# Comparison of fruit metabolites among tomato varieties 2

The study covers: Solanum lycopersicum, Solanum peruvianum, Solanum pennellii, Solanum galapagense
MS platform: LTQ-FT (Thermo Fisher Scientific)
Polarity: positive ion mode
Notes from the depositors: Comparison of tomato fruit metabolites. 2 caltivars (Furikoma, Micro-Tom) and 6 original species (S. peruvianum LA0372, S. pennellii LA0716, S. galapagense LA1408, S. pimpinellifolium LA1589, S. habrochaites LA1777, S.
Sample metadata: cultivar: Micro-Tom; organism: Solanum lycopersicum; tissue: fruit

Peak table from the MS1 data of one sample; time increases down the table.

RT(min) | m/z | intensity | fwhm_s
0.06 | 308.000 | 4.7e5 | 8
0.06 | 311.995 | 1.3e5 | 6
0.32 | 810.418 | 6.5e5 | 35
0.35 | 235.181 | 2.5e5 | 8
0.38 | 309.999 | 3.3e5 | 6
0.38 | 610.291 | 3.0e5 | 6
0.45 | 308.001 | 4.1e5 | 17
0.56 | 610.290 | 2.8e5 | 5
0.64 | 235.181 | 2.8e5 | 22
0.64 | 810.397 | 8.4e4 | 11
0.87 | 810.420 | 1.2e6 | 219
0.87 | 610.287 | 4.8e5 | 29
0.87 | 818.419 | 8.2e4 | 56
0.90 | 308.001 | 6.7e5 | 28
0.90 | 265.955 | 8.0e4 | 31
1.00 | 235.181 | 3.3e5 | 15
1.02 | 818.921 | 8.3e4 | 31
1.10 | 235.181 | 2.3e5 | 13
1.31 | 310.000 | 3.7e5 | 8
1.31 | 311.996 | 1.3e5 | 9
1.47 | 311.996 | 1.3e5 | 8
1.52 | 235.181 | 2.8e5 | 22
1.62 | 308.001 | 7.2e5 | 38
1.62 | 811.925 | 1.9e5 | 72
1.65 | 609.292 | 1.2e5 | 61
1.65 | 311.002 | 8.3e4 | 13
1.65 | 265.954 | 8.1e4 | 47
1.65 | 267.951 | 8.0e4 | 30
1.68 | 311.996 | 9.9e4 | 5
1.81 | 308.001 | 5.7e5 | 72
1.89 | 235.181 | 2.8e5 | 6
1.92 | 310.000 | 2.9e5 | 6
2.07 | 235.181 | 2.5e5 | 5
2.10 | 609.288 | 7.7e5 | 6
2.10 | 310.000 | 3.3e5 | 6
2.10 | 311.997 | 1.0e5 | 6
2.15 | 235.181 | 2.6e5 | 32
2.26 | 310.000 | 3.3e5 | 6
2.47 | 609.287 | 8.2e5 | 6
2.47 | 310.000 | 3.4e5 | 10
2.47 | 311.997 | 1.2e5 | 8
2.66 | 609.287 | 7.5e5 | 10
2.66 | 310.000 | 3.0e5 | 8
2.74 | 235.181 | 2.2e5 | 13
2.90 | 311.996 | 1.5e5 | 59
3.27 | 235.181 | 2.0e5 | 6
3.46 | 810.397 | 8.5e4 | 197
3.54 | 235.181 | 2.7e5 | 72
3.67 | 311.996 | 1.3e5 | 40
3.70 | 609.287 | 9.2e5 | 8
3.70 | 310.000 | 3.8e5 | 8
3.86 | 235.181 | 2.6e5 | 27
4.21 | 609.287 | 9.5e5 | 11
4.40 | 810.416 | 7.0e5 | 42
4.45 | 311.996 | 1.5e5 | 117
4.48 | 235.181 | 2.8e5 | 32
4.59 | 609.288 | 8.1e5 | 6
4.59 | 308.003 | 3.5e5 | 6
4.59 | 310.000 | 3.3e5 | 6
4.75 | 235.181 | 2.5e5 | 14
4.80 | 610.291 | 3.2e5 | 8
5.04 | 810.420 | 8.5e5 | 74
5.04 | 610.287 | 4.0e5 | 39
5.04 | 235.181 | 2.6e5 | 43
5.07 | 311.996 | 1.1e5 | 8
5.17 | 235.181 | 2.5e5 | 8
5.20 | 311.996 | 1.1e5 | 5
5.45 | 610.291 | 3.0e5 | 8
5.66 | 308.001 | 5.6e5 | 193
5.66 | 309.998 | 4.7e5 | 35
5.66 | 235.181 | 3.0e5 | 16
5.66 | 810.899 | 7.9e4 | 96
5.79 | 235.181 | 2.2e5 | 6
5.85 | 310.000 | 3.1e5 | 8
5.90 | 235.181 | 2.5e5 | 13
5.98 | 235.181 | 2.5e5 | 14
6.14 | 235.183 | 6.0e5 | 8
6.20 | 464.144 | 1.9e5 | 9
6.20 | 679.231 | 1.2e5 | 9
6.20 | 446.133 | 9.1e4 | 7
6.23 | 326.117 | 6.8e5 | 10
6.23 | 487.167 | 1.7e5 | 10
6.23 | 505.177 | 8.2e4 | 10
6.26 | 355.124 | 1.7e5 | 10
6.29 | 391.145 | 8.9e4 | 8
6.31 | 191.103 | 4.5e5 | 7
6.31 | 325.117 | 1.9e5 | 13
6.34 | 191.103 | 5.0e5 | 6
6.36 | 378.035 | 2.7e5 | 14
6.39 | 191.103 | 2.0e5 | 5
6.42 | 380.032 | 8.2e4 | 33
6.44 | 376.038 | 2.7e5 | 31
6.47 | 381.079 | 1.9e5 | 24
6.50 | 490.177 | 3.6e5 | 8
6.50 | 723.195 | 1.3e5 | 13
6.50 | 832.293 | 7.8e4 | 8
6.53 | 286.092 | 3.2e5 | 6
6.53 | 685.239 | 2.1e5 | 10
6.53 | 235.180 | 2.0e5 | 13
6.53 | 343.123 | 1.3e5 | 8
